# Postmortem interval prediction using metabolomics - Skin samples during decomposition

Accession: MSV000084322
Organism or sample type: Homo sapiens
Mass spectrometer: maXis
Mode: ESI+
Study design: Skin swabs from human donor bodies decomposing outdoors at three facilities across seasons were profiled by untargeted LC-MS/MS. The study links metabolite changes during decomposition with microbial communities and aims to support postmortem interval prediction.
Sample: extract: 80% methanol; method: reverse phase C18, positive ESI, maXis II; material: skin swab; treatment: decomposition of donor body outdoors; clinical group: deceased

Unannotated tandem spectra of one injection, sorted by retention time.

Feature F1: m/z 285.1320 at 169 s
285.1296 100
283.1515 36
283.1143 16
283.1994 10
107.0827 8
172.1411 8
195.0926 8
266.1469 7
188.1463 7
129.0603 7
213.1554 7
155.0288 6
224.1566 6
141.0798 6
105.0714 6
263.0472 6
113.0784 6
213.1834 6
227.0938 6
267.1279 6
268.1429 6
251.1666 6
121.1041 6
227.1323 5
250.1358 5
256.0914 5
123.0278 5
163.0813 5
223.0923 5
223.1260 5
95.0876 5
265.1353 5
213.0956 5
127.0450 5
193.0750 5
162.0902 5

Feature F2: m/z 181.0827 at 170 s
181.0835 100
136.1158 23
162.0947 21
123.0859 19
163.0793 17
83.0888 16
121.0574 16
92.0611 13
97.0278 13
165.0929 13
151.1145 12
121.0929 12
121.0790 11
159.9644 9

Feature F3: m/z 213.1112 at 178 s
213.1114 100
106.0376 23
177.0556 14
195.1085 14
167.1156 13
197.1262 12
187.1381 11
137.0989 11
99.0525 11
149.0659 10
127.0754 10
138.0935 10
177.0913 10
185.1143 10
165.1339 9
195.1419 9
153.1230 8
171.0188 8
133.1038 8
154.1278 8
194.0991 7
105.0687 7
126.0528 6
195.1686 6
196.1454 6
121.0924 6
150.0579 6
123.0632 5
167.8595 4
113.0625 2

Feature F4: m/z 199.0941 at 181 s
199.0927 100
197.0713 11
181.0910 10
152.0887 9
194.0444 7
183.0984 7
134.1068 6
130.9911 6
174.2032 6
184.0452 6
133.0967 5
124.1186 5
154.8985 5
93.0696 5
112.1142 4
171.1148 4
162.1055 3
163.1036 3
139.0540 2

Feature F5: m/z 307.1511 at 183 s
307.1527 100
305.1845 5
290.1378 5
305.1355 4
265.1430 4
289.1264 4
272.1884 4
229.1217 3
305.1166 3
167.0847 3
176.1123 3
178.1235 3
289.1524 3
127.0690 3
207.1398 3
281.0351 3
178.0804 2
185.0653 2
291.2143 2
195.1879 2
247.0908 2
273.1353 2
181.0936 2
189.0090 2
153.0187 2
251.1109 2
260.1724 2
267.0375 2
304.1755 2
155.0662 2
206.1385 2
178.9926 2
262.1779 2
199.0330 2
288.2237 2
243.1790 2

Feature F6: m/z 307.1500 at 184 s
307.1505 100
305.1365 10
289.1393 7
233.1302 7
271.1725 5
289.1920 5
290.1954 5
215.1229 5
267.1253 5
305.2303 5
171.1031 5
263.1392 5
147.0936 4
187.1099 4
245.1511 4
203.1351 4
181.1251 4
288.2082 4
305.1951 4
96.0851 4
105.0366 4
290.2203 4
288.1763 4
213.1086 3
243.1588 3
175.1187 3
291.1953 3
183.2115 3
85.0049 3
268.0339 3
125.1011 3
194.0736 3
95.0515 3
143.1260 3
248.1556 3
191.1730 3

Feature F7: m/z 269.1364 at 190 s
269.1366 100
267.1214 12
251.1177 3
251.1698 3
233.1129 3
249.1417 3
267.1717 3
250.1201 2
233.1664 2
102.0614 2
209.1007 2
209.1143 2
252.1634 2
247.0647 2
252.0929 2
236.1181 2
167.0735 2
215.0203 2
249.8724 2
123.0708 1
220.1464 1
267.0842 1
208.1568 1
185.0564 1
237.1309 1
263.2087 1
211.1778 1
121.1055 1
191.1029 1
223.0907 1
225.1968 1
228.0812 1
140.0686 1
210.1307 1
113.0592 1
227.0022 1

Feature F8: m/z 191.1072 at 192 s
191.1043 100
173.1155 38
99.0827 34
107.0407 25
174.1006 24
119.0881 22
133.1033 19
173.0988 19
155.0527 18
172.1013 18
126.0950 17
189.1075 17
114.0998 16
154.0976 14
95.0881 14
147.0400 13
144.1041 11
136.0702 10
154.0293 10
116.1196 9
163.1145 8
173.0704 7
131.0942 7
151.0664 4

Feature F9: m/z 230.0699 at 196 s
105.0336 100
150.0630 94
212.1015 74
215.0240 57
230.0688 53
160.9885 34
197.0135 30
213.1096 23
149.0529 21
178.9989 19
211.0997 18
181.0406 15
225.0587 14
216.0271 13
106.0363 12
193.1205 11
196.9908 9
150.0071 9
151.0635 8
221.0839 8
149.0230 7
163.0231 7
124.0539 7
125.0874 7
194.1247 7
180.0049 7
214.9985 7
150.0294 7
213.1609 7
214.1073 7
169.1022 7
214.0902 6
151.0815 6
200.1333 6
207.0483 6
220.0301 6

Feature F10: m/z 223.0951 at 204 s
223.0921 100
91.0563 13
163.1042 13
135.1223 12
187.0675 12
99.0661 11
86.0627 11
149.0586 11
205.1403 11
105.0248 11
98.0679 10
95.0879 10
95.0491 9
181.1220 9
207.1372 9
98.0942 8
91.0399 8
165.0476 8
157.0737 8
207.0923 8
156.0598 7
181.1066 7
216.1143 7
217.0588 6
206.0996 6

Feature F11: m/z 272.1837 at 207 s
149.0567 100
254.1370 93
105.0356 86
255.1203 80
169.0752 43
100.1047 35
101.0653 35
270.2519 35
98.0250 31
209.1562 30
172.1327 30
211.0587 30
256.1245 30
150.0555 30
180.1113 30
211.1256 29
123.0786 29
201.0482 28
138.1318 27
137.0957 25
211.1007 25
259.0905 25
252.0836 25
235.1353 24
183.1311 24
189.1277 24
144.1046 23
169.0130 23
89.0570 23
200.2069 23
201.1512 23
267.0487 23
163.0664 22
127.0667 21
231.0629 21
91.0507 20

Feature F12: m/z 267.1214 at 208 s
267.1250 100
265.1480 10
221.0955 8
265.1281 7
249.1394 7
232.1243 6
249.1150 6
231.1284 5
191.1072 5
245.0485 5
149.1353 5
223.0954 5
242.1486 4
177.0857 4
207.1102 4
243.0810 4
147.1189 4
109.0893 4
230.1492 4
209.1198 4
189.1113 4
208.1359 4
249.2200 4
91.0552 4
225.0475 4
250.1055 4
265.0764 4
94.0617 3
150.0634 3
151.0777 3
243.2326 3
265.1813 3
233.1106 3
175.0838 3
207.1323 3
250.0282 3

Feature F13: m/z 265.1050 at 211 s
265.1035 100
229.1490 2
189.1136 2
247.1578 1
229.1249 1
215.0143 1
91.0533 1
97.0643 1
123.1422 1
95.0844 1
159.1088 1
180.0288 1
230.0769 1
137.0375 1
135.1192 1
163.1205 1
205.1167 1
247.1218 1
213.1575 1
153.0509 1
223.1278 1
224.1471 1
175.1363 1
194.1246 1
209.1098 1
81.0694 1
204.1000 1
139.0786 1
197.0869 1
229.0754 1
151.0760 1
235.0802 1
145.8148 1
248.1088 1
185.1188 1

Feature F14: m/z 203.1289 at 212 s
187.1304 100
156.1244 44
87.0335 37
121.1019 35
90.0579 34
181.0329 33
102.0594 29
186.1259 29
139.1105 23
185.1214 21
201.2112 20
160.1004 20
184.1415 19
163.0967 10

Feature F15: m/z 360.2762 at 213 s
360.2760 100
174.1504 34
163.0748 33
342.2215 33
246.1722 18
311.2246 14
216.1615 14
144.1379 9
343.2258 9
105.0358 8
358.2534 8
158.1235 7
188.1193 6
155.1083 6
173.1139 6
309.1594 5
130.1204 5
171.1002 5
324.2041 5
244.1514 5
155.0676 5
197.1208 5
358.1976 5
198.1497 5
209.1188 4
241.0865 4
164.0776 4
153.0888 4
227.1311 4
278.2057 4
307.1954 4
275.1941 4
247.1762 4
282.1983 4
270.0974 4
189.1124 4

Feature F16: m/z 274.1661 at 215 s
274.1671 100
272.2277 22
179.1525 21
224.1279 18
255.1611 17
123.0804 16
229.1974 15
173.0830 14
189.1269 14
124.0718 14
197.1366 13
209.1236 12
139.1121 11
191.1054 11
187.1435 11
112.0786 11
153.0922 11
217.0890 11
157.0713 11
233.0586 11
258.1375 11
99.0839 11
213.1064 11
175.1089 10
257.0848 10
105.0547 9
257.1779 9
258.1766 9
256.1007 9
229.0871 9
234.1905 9
240.1576 9
257.1267 9
189.0971 8
176.1004 8
267.0532 8

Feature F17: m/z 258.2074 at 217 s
166.1260 100
198.1840 99
242.1135 63
124.0750 62
215.0107 61
124.9928 60
235.0837 60
87.0423 56
157.1048 56
101.0658 55
175.1133 54
95.0874 51
85.0682 48
156.8983 47
161.1331 47
214.0259 47
223.1302 47
197.1222 47
199.1848 46
213.2122 46
215.1384 45
111.0774 44
164.0709 44
213.1366 44
240.1255 43
241.2124 43
95.0777 42
200.1839 42
212.1927 41
242.2196 40
133.0853 39
198.1620 37
240.1539 37
203.1076 36
239.1160 35
130.0894 34

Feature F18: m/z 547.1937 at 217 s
337.1068 100
338.1079 26
233.0815 13
545.3461 6
335.1432 4
234.0822 3
339.1112 3

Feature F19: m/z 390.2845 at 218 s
390.2823 100
104.0687 47
276.1767 13
388.1988 13
172.1330 12
204.1582 12
200.1592 10
388.2651 10
370.1716 9
370.2307 8
86.0582 7
189.1180 7
245.1406 7
155.1168 7
156.1337 7
371.2047 6
280.2393 6
280.1843 6
204.1399 6
311.2290 6
329.1591 6
373.1714 6
255.1096 6
130.0495 5
225.1130 5
293.0822 5
322.1136 5
149.0272 5
116.0624 5
151.0783 5
249.1453 5
213.1086 5
310.1154 5
223.1471 5
331.1859 5
331.2157 5

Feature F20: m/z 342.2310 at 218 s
163.0775 100
163.0520 25
311.2130 20
293.2094 18
105.0342 12
230.1441 9
307.1864 9
326.2287 9
325.1934 9
193.1236 8
211.1326 8
164.0791 8
340.2137 7
228.1618 6
172.1398 6
312.2085 6
312.2386 5
210.1480 5
177.1215 5
165.0899 5
173.1099 5
100.0851 5
239.1212 5
277.2129 5
228.1219 5
198.1839 5
237.1487 4
253.8201 4
221.0484 4
294.1924 4
214.1620 4
105.0055 4
210.1109 4
111.0833 4
323.1923 4
164.0615 4

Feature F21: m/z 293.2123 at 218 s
293.2151 100
275.1968 19
127.0403 13
119.0822 9
215.0284 9
233.1702 9
276.2023 9
165.0893 9
113.0533 8
223.1279 8
125.0872 8
275.1152 8
219.1189 8
141.0732 7
291.1568 7
291.1951 7
149.0946 7
127.0784 7
185.0738 7
168.1072 6
189.1224 6
227.0722 6
134.0673 6
123.1021 6
157.1044 6
120.0807 6
179.1503 6
192.1620 6
197.0208 6
163.0974 6
180.1463 6
195.1316 6
215.0712 6
214.9756 5
153.0336 5
235.1608 5

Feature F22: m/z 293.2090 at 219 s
276.1889 100
276.2193 97
191.1446 91
95.0850 86
273.1792 84
167.0630 78
197.1173 76
275.1956 72
163.1234 69
155.1097 64
178.0906 64
147.1139 62
223.1207 59
286.0743 55
277.2034 53
129.1344 52
247.0989 52
259.1780 51
95.0501 48
97.0850 47
234.1775 47
291.1992 47
94.0643 47
109.0582 47
178.1396 46
241.1561 46
190.1268 45
138.1003 44
143.0736 44
251.1369 44
95.0364 43
119.0804 43
185.1365 42
271.0944 42
91.0428 41
148.1143 41

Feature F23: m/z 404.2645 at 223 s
404.2648 100
233.0866 45
200.1656 34
384.2311 18
233.0481 17
215.0867 16
402.2637 15
387.2293 14
173.1147 13
149.0614 12
139.1072 12
402.1630 12
118.0514 12
229.0934 12
402.2339 12
172.1321 11
236.1342 10
284.1696 10
102.0655 10
144.1393 10
163.0835 10
257.1849 10
163.1130 9
167.0772 9
229.1532 9
242.1269 9
268.1393 9
352.1489 9
348.1898 9
377.3271 9
385.2666 9
166.1271 9
102.0543 9
142.1304 9
181.1168 9
306.2231 9

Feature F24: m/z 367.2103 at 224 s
365.1364 100
195.0995 95
365.1908 31
196.1050 11
349.2193 6
349.2397 6
365.2352 5
211.1466 4
294.2014 3
315.1974 3
351.2272 3
293.1972 3

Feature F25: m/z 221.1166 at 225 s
203.1029 100
172.1176 92
197.0131 79
203.1420 77
133.0039 73
152.0542 73
181.1402 73
101.0606 70
185.0846 66
192.1386 58
155.0914 55
202.0411 51
147.1157 37

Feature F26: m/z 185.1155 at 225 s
185.1117 100
144.1386 20
107.0535 20
141.0960 19
166.0734 18
166.1174 17
96.0905 17
145.1055 16
169.0135 15
163.1160 13
83.0751 12
98.0905 12
169.1014 11

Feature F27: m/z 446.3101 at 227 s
446.3115 100
160.0952 31
260.1871 26
233.0781 18
444.3041 6
161.1037 6
118.0515 5
211.1328 5
261.1889 4
428.2840 4
234.0878 4
293.1877 4
444.2698 4
311.2154 3
293.2135 3
330.1970 3
142.0835 3
211.1133 3
242.1666 3
426.2819 2
431.2581 2
184.1316 2
187.0998 2
227.1279 2
189.1281 2
130.0520 2
332.1922 2
214.1646 2
233.0308 2
97.1063 2
158.0739 2
243.1805 2
230.1787 2
245.1345 2
302.1940 2
255.1336 2

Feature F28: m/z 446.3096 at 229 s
446.3101 100
160.0970 34
332.2051 12
444.2971 9
233.0767 5
161.1002 5
260.1825 5
311.2227 4
173.1229 4
227.1183 4
428.3047 4
314.1824 3
242.1785 3
333.2047 3
428.2493 3
160.0706 2
411.1964 2
426.2686 2
431.2276 2
98.0623 2
278.1736 2
240.1413 2
263.1612 2
286.1986 2
142.1231 2
312.2205 2
429.2064 2
142.0821 2
245.1448 2
302.1992 2
361.2215 2
233.0508 2
139.1144 2
429.2892 2
203.0648 2
234.0829 2

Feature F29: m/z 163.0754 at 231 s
163.0726 100
105.0363 38
107.0708 11
148.0483 8
119.0858 6

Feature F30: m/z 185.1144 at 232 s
185.1157 100
125.0949 53
97.0994 18
157.1231 14
167.0708 12
153.0938 11
77.0041 9
124.0717 7
164.1155 7
158.1258 6
107.0889 6
167.1515 6
135.0875 6
145.0970 6
126.1042 5
91.0481 5
133.1031 5
161.1042 5
135.0684 5
181.1117 4
172.0977 4
127.0954 4
134.1132 2
163.1048 2

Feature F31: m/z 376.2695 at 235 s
149.0597 100
214.1364 91
374.2465 70
356.2823 51
95.0814 50
374.2883 45
136.1197 44
163.0778 43
189.0965 43
339.2335 42
360.1355 40
359.2225 39
228.1589 39
321.1767 35
357.1840 35
188.1716 34
135.0806 34
215.1407 34
292.2281 33
119.0896 32
155.0993 32
161.0746 32
356.1912 32
277.1809 31
338.2243 31
263.2159 31
226.1509 30
295.1125 30
111.0386 29
153.0982 29
275.1638 29
84.0432 28
171.0989 28
203.1442 28
230.1689 28
81.0671 27

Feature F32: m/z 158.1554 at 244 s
158.1551 100
105.0354 6
86.9201 4
141.0867 4
100.0786 4
139.0726 3

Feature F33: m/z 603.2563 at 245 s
365.1359 100
261.1115 47
366.1451 23
365.1829 11
367.1916 10
367.1508 5
262.1146 5
163.0743 4
368.2080 4
515.2176 3

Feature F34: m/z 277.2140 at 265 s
277.2119 100
241.1803 14
161.1313 12
135.1161 11
149.1349 11
113.0639 11
259.2022 10
189.0538 9
193.1274 8
243.1666 8
107.0473 8
95.0822 8
107.0746 8
182.1275 8
275.1585 8
130.0555 7
179.0078 7
149.0847 7
106.0409 7
125.0983 7
131.0881 7
171.1213 7
177.1268 7
222.9774 7
261.1413 7
135.0808 7
201.0396 6
275.1989 6
93.0745 6
111.0850 6
137.1290 6
237.1967 6
241.1536 6
261.2268 6
147.0592 6
169.0820 6

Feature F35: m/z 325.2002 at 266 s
325.1955 100
323.2233 61
309.2062 55
261.1861 44
189.1176 41
323.1975 38
153.0961 35
307.1966 34
209.1226 34
323.2601 34
125.0974 34
193.1234 33
273.1826 29
210.1442 29
307.1466 27
171.1208 26
291.1959 24
207.1421 23
211.1313 23
207.0728 23
149.0667 22
289.1887 22
162.0864 21
271.1698 21
121.0688 20
191.1028 20
109.1004 20
230.0981 20
307.2234 20
233.1493 19
262.1298 19
123.0811 19
150.0738 19
235.1828 19
249.1520 19
107.0463 18

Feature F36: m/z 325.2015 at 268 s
291.1901 100
307.1959 100
289.1790 95
306.2162 75
273.1728 66
323.2766 64
309.2070 60
243.1799 56
149.0608 50
109.0642 48
305.2095 48
175.1002 47
293.2098 44
323.2054 41
157.0838 40
165.0901 39
137.0941 39
105.0285 38
166.0943 37
245.1931 37
260.1886 37
125.0622 37
87.0485 36
145.1050 36
121.0981 35
181.1223 35
271.1704 35
211.1459 35
95.0542 34
150.0974 33
211.0746 32
143.0846 31
159.1068 31
189.1189 30
290.1524 30
101.0949 29

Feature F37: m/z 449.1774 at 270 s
449.1785 100
447.2632 12
333.0929 11
164.1058 6
233.0809 5
447.2210 5
429.2432 5
137.0497 3
311.2224 3
259.1617 3
173.1185 3
245.1354 3
432.2897 3
333.0423 3
276.1918 3
133.0861 2
446.2674 2
293.2180 2
260.1996 2
336.2067 2
203.1313 2
430.2669 2
446.4071 2
240.1416 2
109.0689 2
177.1507 2
336.1901 2
234.0856 2
365.2825 2
291.1191 2
201.1107 2
222.0922 2
334.0257 2
209.0896 2
130.1270 2
212.1596 2

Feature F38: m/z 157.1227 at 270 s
139.0963 100
121.0992 72
96.0926 56
144.0674 49
110.1086 45
93.0588 36
94.0767 36
97.0654 36
99.0108 33
87.0441 33
121.0707 30

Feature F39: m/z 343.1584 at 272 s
163.0757 100
227.1261 27
170.1175 24
105.0309 19
324.2207 18
325.1989 18
298.2350 17
341.2820 16
171.1245 12
282.2073 12
306.2087 11
181.1256 11
280.2289 10
279.2104 10
307.1883 10
185.1125 9
189.1212 9
326.2045 8
172.1271 8
171.1040 8
93.0736 8
164.0780 8
170.0863 7
277.2135 7
169.0864 7
324.1956 7
278.2125 6
139.1110 6
133.0873 6
165.0990 6
100.0828 6
323.2314 6
299.2264 6
213.1174 6
245.1185 6
325.2554 6

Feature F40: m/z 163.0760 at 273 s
163.0791 100
105.0305 24
90.0636 9
106.0366 8
121.0781 7
104.9999 6
106.9763 6
150.1051 6
